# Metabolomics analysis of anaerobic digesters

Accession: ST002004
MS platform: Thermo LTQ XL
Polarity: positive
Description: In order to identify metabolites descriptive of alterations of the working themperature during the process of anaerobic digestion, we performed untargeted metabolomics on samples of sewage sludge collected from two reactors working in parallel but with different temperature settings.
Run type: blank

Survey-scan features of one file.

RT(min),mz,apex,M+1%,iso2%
18.26,59.060,1.5e6,-,-
18.26,79.989,1.2e6,1,-
18.26,64.015,4.8e5,-,-
18.27,136.940,5.5e5,-,-
18.29,59.060,1.3e6,-,-
18.32,59.060,1.7e6,-,-
18.32,136.940,6.4e5,-,-
18.45,79.989,1.4e6,-,-
18.48,59.060,1.6e6,-,-
18.51,164.110,2.1e6,-,-
18.51,59.060,1.3e6,-,-
18.51,64.015,3.9e5,-,-
18.54,164.110,2.3e6,-,-
18.57,59.060,1.5e6,-,-
18.57,79.989,1.4e6,-,-
18.60,64.015,4.3e5,-,-
18.68,79.989,1.4e6,-,-
18.75,59.060,1.5e6,-,-
18.75,79.989,1.2e6,-,-
18.83,164.110,2.5e6,-,-
18.83,59.060,1.5e6,-,-
18.83,79.989,1.4e6,-,-
18.83,136.940,6.6e5,-,-
18.91,64.015,4.2e5,-,-
18.92,79.989,1.3e6,-,-
18.97,136.940,6.2e5,-,-
19.00,59.060,1.5e6,-,-
19.01,79.989,1.4e6,-,-
19.04,59.060,1.4e6,-,-
19.09,79.989,1.5e6,1,-
19.13,59.060,1.6e6,-,-
19.13,64.015,4.2e5,-,-
19.15,136.940,6.2e5,-,-
19.19,79.989,1.3e6,-,-
19.22,79.989,1.2e6,-,-
19.30,64.015,3.6e5,-,-
19.31,59.060,1.4e6,-,-
19.39,164.110,2.5e6,-,-
19.39,59.060,1.6e6,1,-
19.39,79.989,1.4e6,-,-
19.39,136.940,6.0e5,-,-
19.39,64.015,3.5e5,-,-
19.42,79.989,1.1e6,-,-
19.42,136.940,6.1e5,-,-
19.45,59.060,1.6e6,-,-
19.46,59.060,1.5e6,-,-
19.48,79.989,1.4e6,-,-
19.52,164.110,2.7e6,4,-
19.54,79.989,1.3e6,-,-
19.66,164.110,2.8e6,-,-
19.66,59.060,1.6e6,-,-
19.66,64.015,3.5e5,-,-
19.67,79.989,1.4e6,1,-
19.75,79.989,1.3e6,-,-
19.76,59.060,1.5e6,-,-
19.82,79.989,1.4e6,1,-
19.87,164.110,3.0e6,-,-
19.87,79.989,1.4e6,-,-
19.88,59.060,1.6e6,-,-
19.88,136.940,5.9e5,-,-
19.93,79.989,1.2e6,-,-
19.97,59.060,1.4e6,-,-
20.03,59.060,1.3e6,-,-
20.09,79.989,1.3e6,-,-
20.11,59.060,1.5e6,-,-
20.11,136.940,5.9e5,-,-
20.15,164.110,2.7e6,-,-
20.15,59.060,1.2e6,-,-
20.18,164.110,2.9e6,-,-
20.18,59.060,1.5e6,-,-
20.25,79.989,1.2e6,-,-
20.31,59.060,1.3e6,-,-
20.34,59.060,1.6e6,-,-
20.38,164.110,3.2e6,-,-
20.38,79.989,1.4e6,-,-
20.38,136.940,5.4e5,1,-
20.44,59.060,1.6e6,-,-
20.44,79.989,1.3e6,-,-
20.44,200.023,4.2e5,-,-
20.49,59.060,1.5e6,-,-
20.53,136.940,5.1e5,-,-
20.55,79.989,1.3e6,2,-
20.56,59.060,1.5e6,-,-
20.64,59.060,1.6e6,-,-
20.65,136.940,4.9e5,1,-
20.67,164.110,3.5e6,-,-
20.68,79.989,1.3e6,1,-
20.70,59.060,1.6e6,-,-
20.71,136.940,4.8e5,-,-
20.77,164.110,3.2e6,-,-
20.77,136.940,4.9e5,-,-
20.79,59.060,1.5e6,-,-
20.89,164.110,3.5e6,-,-
20.89,59.060,1.6e6,2,-
20.97,59.060,1.6e6,-,-
20.97,79.989,1.2e6,1,-
20.97,136.940,4.5e5,-,-
20.98,79.989,1.2e6,1,-
21.00,59.060,1.3e6,-,-
21.13,164.110,3.2e6,-,-
21.13,59.060,1.4e6,-,-
21.15,136.940,4.6e5,-,-
21.18,59.060,1.3e6,-,-
21.21,164.110,3.5e6,-,-
21.30,79.989,1.2e6,-,-
21.31,164.110,3.2e6,-,-
21.37,164.110,3.6e6,-,-
21.37,59.060,1.6e6,-,-
21.39,136.940,4.4e5,1,-
21.42,123.091,3.5e5,-,-
21.49,123.091,3.5e5,3,-
21.51,59.060,1.6e6,-,-
21.51,79.989,1.3e6,-,-
21.52,136.940,4.3e5,-,-
21.66,164.110,3.8e6,-,-
21.72,60.044,3.5e5,-,-
21.73,79.989,1.2e6,-,-
21.75,59.060,1.2e6,-,-
21.76,164.110,3.7e6,-,-
21.84,164.110,3.8e6,-,-
21.85,136.940,4.1e5,-,-
21.88,79.989,1.1e6,-,-
21.91,164.110,4.0e6,0,-
21.91,59.060,1.6e6,-,-
21.91,136.940,3.8e5,2,-
21.94,79.989,1.1e6,1,-
21.96,123.091,3.5e5,-,-
21.97,79.989,1.1e6,1,-
21.97,136.940,3.7e5,2,-
21.99,59.060,1.5e6,-,-
22.03,59.060,1.4e6,-,-
22.03,79.989,1.0e6,-,-
22.06,59.060,1.5e6,-,-
22.12,59.060,1.6e6,-,-
22.12,79.989,1.2e6,-,-
22.14,164.110,4.0e6,0,-
22.14,136.940,3.7e5,-,-
22.17,123.091,3.7e5,-,-
22.18,79.989,1.1e6,-,-
22.18,60.044,3.6e5,-,-
22.20,164.110,3.8e6,-,-
22.23,59.060,1.4e6,-,-
22.27,79.989,1.1e6,-,-
22.29,59.060,1.5e6,-,-
22.29,136.940,3.7e5,-,-
22.30,164.110,4.1e6,-,-
22.30,59.060,1.5e6,-,-
22.32,79.989,1.1e6,-,-
22.38,79.989,1.0e6,-,-
22.39,123.091,3.6e5,-,-
22.41,79.989,1.1e6,-,-
22.45,136.940,3.9e5,-,-
22.47,164.110,4.2e6,-,-
22.50,136.940,3.5e5,-,-
22.51,59.060,1.6e6,-,-
22.56,79.989,1.1e6,-,-
22.63,59.060,1.8e6,-,-
22.63,79.989,1.3e6,1,-
22.65,164.110,4.4e6,-,-
22.65,123.091,3.9e5,-,-
22.68,79.989,9.3e5,1,-
22.74,59.060,1.6e6,-,-
22.75,60.044,3.9e5,-,-
22.77,59.060,1.2e6,-,-
22.78,136.940,3.5e5,-,-
22.86,123.091,3.6e5,-,-
22.92,60.044,3.8e5,-,-
22.93,79.989,1.2e6,1,-
22.98,59.060,1.4e6,-,-
23.01,79.989,1.2e6,-,-
23.08,59.060,1.5e6,-,-
23.13,59.060,1.6e6,-,-
23.16,164.110,7.7e6,-,-
23.19,164.110,7.9e6,-,-
23.19,59.060,1.7e6,-,-
23.19,79.989,1.1e6,-,-
23.19,60.044,3.6e5,-,-
23.20,123.091,4.8e5,-,-
23.22,344.167,4.1e5,-,-
23.29,164.110,7.4e6,-,-
23.29,79.989,1.0e6,-,-
23.29,60.044,3.8e5,-,-
23.31,155.154,3.5e5,8,-
23.34,59.060,1.7e6,1,-
23.34,79.989,1.1e6,-,-
23.34,60.044,4.0e5,-,-
23.38,164.110,7.4e6,0,-
23.41,59.060,1.6e6,-,-
23.41,155.154,4.7e5,-,-
23.43,59.060,1.6e6,-,-
23.44,79.989,9.3e5,-,-
23.50,79.989,1.0e6,-,-
23.50,123.091,3.9e5,-,-
23.52,59.060,1.5e6,-,-
23.53,164.110,6.3e6,-,-
23.53,79.989,1.0e6,-,-
23.53,60.044,3.8e5,-,-
23.56,59.060,1.5e6,-,-
23.56,155.154,3.9e5,-,-
23.59,59.060,1.6e6,-,-
